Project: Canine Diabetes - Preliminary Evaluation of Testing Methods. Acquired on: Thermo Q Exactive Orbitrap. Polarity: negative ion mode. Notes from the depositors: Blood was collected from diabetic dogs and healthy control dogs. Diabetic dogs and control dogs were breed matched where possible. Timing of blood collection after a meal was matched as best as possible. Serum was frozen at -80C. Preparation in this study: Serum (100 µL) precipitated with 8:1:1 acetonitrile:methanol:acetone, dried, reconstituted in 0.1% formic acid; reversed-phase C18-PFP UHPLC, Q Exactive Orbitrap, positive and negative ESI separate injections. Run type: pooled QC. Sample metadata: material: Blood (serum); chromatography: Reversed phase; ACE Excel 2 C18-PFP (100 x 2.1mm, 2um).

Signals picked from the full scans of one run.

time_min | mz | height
0.72 | 181.9659 | 1.9e5
0.72 | 430.9626 | 1.8e5
0.72 | 384.0626 | 1.6e5
0.72 | 304.0252 | 1.5e5
0.72 | 322.9703 | 1.4e5
0.72 | 283.0580 | 1.1e5
0.72 | 369.9967 | 8.3e4
0.72 | 211.0783 | 7.3e4
0.72 | 368.9230 | 6.6e4
0.72 | 205.9537 | 5.4e4
0.72 | 432.9148 | 5.0e4
0.72 | 244.9104 | 4.7e4
0.72 | 126.8810 | 4.6e4
0.72 | 531.0788 | 4.3e4
0.72 | 243.9364 | 4.2e4
0.72 | 346.0124 | 4.0e4
0.72 | 372.0128 | 3.9e4
0.72 | 323.9464 | 3.8e4
0.72 | 222.9455 | 3.7e4
0.72 | 211.9712 | 3.6e4
0.72 | 441.0838 | 3.6e4
0.72 | 246.9264 | 3.5e4
0.72 | 222.0252 | 3.5e4
0.72 | 209.9339 | 3.2e4
0.72 | 436.9805 | 3.1e4
0.72 | 452.9445 | 3.1e4
0.72 | 145.0617 | 2.9e4
0.72 | 189.9888 | 2.1e5
0.72 | 76.9537 | 1.9e5
0.72 | 310.9952 | 1.8e5
0.72 | 239.0072 | 1.7e5
0.72 | 78.9508 | 1.5e5
0.72 | 334.0358 | 1.5e5
0.72 | 332.9676 | 1.4e5
0.72 | 166.9329 | 1.3e5
0.72 | 328.9713 | 9.6e4
0.72 | 348.9389 | 9.0e4
0.72 | 191.9858 | 8.9e4
0.72 | 407.0051 | 6.9e4
0.72 | 312.9561 | 5.0e4
0.72 | 125.8731 | 4.5e4
0.72 | 115.9989 | 3.8e4
0.72 | 245.0571 | 3.3e4
0.72 | 285.0546 | 3.3e4
0.72 | 380.9124 | 3.0e4
0.72 | 215.0327 | 2.2e5
0.72 | 168.9489 | 1.3e5
0.72 | 346.0355 | 1.1e5
0.72 | 293.9962 | 6.4e4
0.72 | 170.9450 | 6.3e4
0.72 | 307.0109 | 6.2e4
0.72 | 268.9648 | 6.0e4
0.72 | 168.9298 | 5.4e4
0.72 | 259.9742 | 5.4e4
0.72 | 277.9833 | 4.8e4
0.72 | 209.9756 | 4.0e4
0.72 | 186.9150 | 3.9e4
0.72 | 290.9470 | 3.6e4
0.73 | 231.9781 | 1.9e5
0.73 | 278.9798 | 1.6e5
0.73 | 289.0003 | 1.3e5
0.73 | 210.9720 | 1.2e5
0.73 | 178.8340 | 1.0e5
0.73 | 158.9199 | 1.0e5
0.73 | 260.9694 | 8.0e4
0.73 | 170.9740 | 7.5e4
0.73 | 132.9221 | 6.7e4
0.73 | 140.9539 | 5.1e4
0.73 | 290.9256 | 3.9e4
0.73 | 212.8571 | 3.4e4
0.73 | 130.0509 | 1.6e5
0.73 | 216.0199 | 1.5e5
0.73 | 130.9252 | 9.4e4
0.73 | 170.8333 | 8.2e4
0.73 | 236.9680 | 6.7e4
0.73 | 223.0364 | 4.0e4
0.73 | 288.0043 | 3.7e4
0.73 | 254.9789 | 3.7e4
0.73 | 308.9127 | 3.7e4
0.73 | 174.8283 | 3.2e4
0.73 | 134.9182 | 3.1e4
0.73 | 138.9209 | 3.1e4
0.73 | 252.8431 | 3.0e4
0.73 | 258.9708 | 1.3e5
0.73 | 132.8678 | 1.3e5
0.73 | 96.9218 | 1.2e5
0.73 | 172.8426 | 7.4e4
0.73 | 150.8869 | 6.3e4
0.73 | 279.9793 | 6.2e4
0.73 | 168.8362 | 5.4e4
0.73 | 172.8305 | 5.1e4
0.73 | 98.9665 | 4.9e4
0.73 | 178.8782 | 4.4e4
0.73 | 142.9499 | 4.1e4
0.74 | 276.9950 | 1.1e5
0.74 | 174.8396 | 5.5e4
0.74 | 249.0649 | 5.3e4
0.74 | 178.0054 | 4.1e4
0.74 | 275.9988 | 3.2e4
0.74 | 203.7987 | 1.7e5
0.74 | 261.0224 | 1.5e5
0.74 | 172.0058 | 1.2e5
0.74 | 274.9826 | 1.0e5
0.74 | 168.8499 | 8.1e4
0.74 | 188.9846 | 8.0e4
0.74 | 273.9869 | 7.8e4
0.74 | 260.0264 | 7.8e4
0.74 | 222.8857 | 3.0e4
0.74 | 171.0093 | 2.9e4
0.74 | 139.9975 | 2.0e5
0.74 | 142.9909 | 1.2e5
0.74 | 174.9863 | 7.2e4
0.74 | 362.0304 | 7.1e4
0.74 | 148.8636 | 7.0e4
0.74 | 141.9944 | 6.9e4
0.74 | 130.0173 | 6.0e4
0.74 | 221.0086 | 5.2e4
0.74 | 289.0192 | 5.1e4
0.74 | 173.9898 | 4.5e4
0.74 | 158.9911 | 4.5e4
0.74 | 244.0165 | 4.3e4
0.74 | 220.0122 | 3.7e4
0.74 | 253.7743 | 2.9e4
0.74 | 214.8530 | 2.9e4
0.75 | 146.8667 | 1.8e5
0.75 | 290.0160 | 1.1e5
0.75 | 291.0120 | 9.5e4
0.75 | 81.9777 | 9.2e4
0.75 | 186.9695 | 8.2e4
0.75 | 214.0138 | 6.6e4
0.75 | 190.9992 | 5.8e4
0.75 | 248.9868 | 4.9e4
0.75 | 229.9794 | 4.2e4
0.75 | 172.9897 | 3.9e4
0.75 | 218.9934 | 3.5e4
0.75 | 275.0915 | 1.9e5
0.75 | 329.1100 | 1.7e5
0.75 | 158.8923 | 1.4e5
0.75 | 297.0733 | 1.3e5
0.75 | 113.9879 | 1.1e5
0.75 | 175.0091 | 1.0e5
0.75 | 131.0132 | 9.1e4
0.75 | 230.9759 | 8.6e4
0.75 | 219.9691 | 8.3e4
0.75 | 200.0091 | 7.0e4
0.75 | 159.9935 | 6.1e4
0.75 | 213.0178 | 6.0e4
0.75 | 134.9433 | 4.6e4
0.75 | 180.8754 | 3.6e4
0.75 | 89.0762 | 3.4e4
0.75 | 184.0060 | 2.8e4
0.75 | 144.8696 | 2.0e5
0.75 | 170.8468 | 9.8e4
0.75 | 105.0168 | 7.7e4
0.75 | 258.0225 | 7.4e4
0.75 | 351.0921 | 4.5e4
0.75 | 299.0703 | 4.4e4
0.75 | 148.9897 | 4.4e4
0.75 | 232.0937 | 3.7e4
0.75 | 104.0205 | 3.4e4
0.75 | 185.9727 | 3.1e4
0.75 | 178.9975 | 3.0e4
0.75 | 221.9664 | 2.9e4
0.76 | 128.0353 | 1.6e5
0.76 | 126.9036 | 1.5e5
0.76 | 128.9006 | 8.8e4
0.76 | 206.0012 | 7.5e4
0.76 | 186.8916 | 5.6e4
0.76 | 136.8627 | 4.6e4
0.76 | 220.8699 | 3.5e4
0.76 | 102.0557 | 3.2e4
0.76 | 179.0061 | 2.9e4
0.76 | 148.9436 | 2.0e5
0.76 | 198.8881 | 1.5e5
0.76 | 134.8654 | 1.2e5
0.76 | 243.9901 | 3.2e4
0.76 | 262.0376 | 3.2e4
0.76 | 330.1127 | 2.9e4
0.77 | 215.9954 | 1.1e5
0.77 | 152.8840 | 7.9e4
0.77 | 280.9752 | 6.5e4
0.77 | 254.9038 | 4.8e4
0.77 | 214.9994 | 4.2e4
0.77 | 390.0729 | 3.5e4
0.77 | 225.9863 | 3.3e4
0.77 | 283.9886 | 3.2e4
0.77 | 188.8888 | 3.1e4
0.77 | 252.9070 | 1.2e5
0.77 | 74.9612 | 8.0e4
0.77 | 157.8629 | 4.2e4
0.77 | 214.8613 | 4.0e4
0.77 | 294.0173 | 3.9e4
0.77 | 76.9584 | 3.0e4
0.77 | 175.0850 | 3.0e4
0.77 | 264.0834 | 1.9e5
0.77 | 208.9169 | 1.5e5
0.77 | 232.0467 | 1.4e5
0.77 | 162.9118 | 6.9e4
0.77 | 236.9683 | 6.1e4
0.77 | 234.0439 | 5.8e4
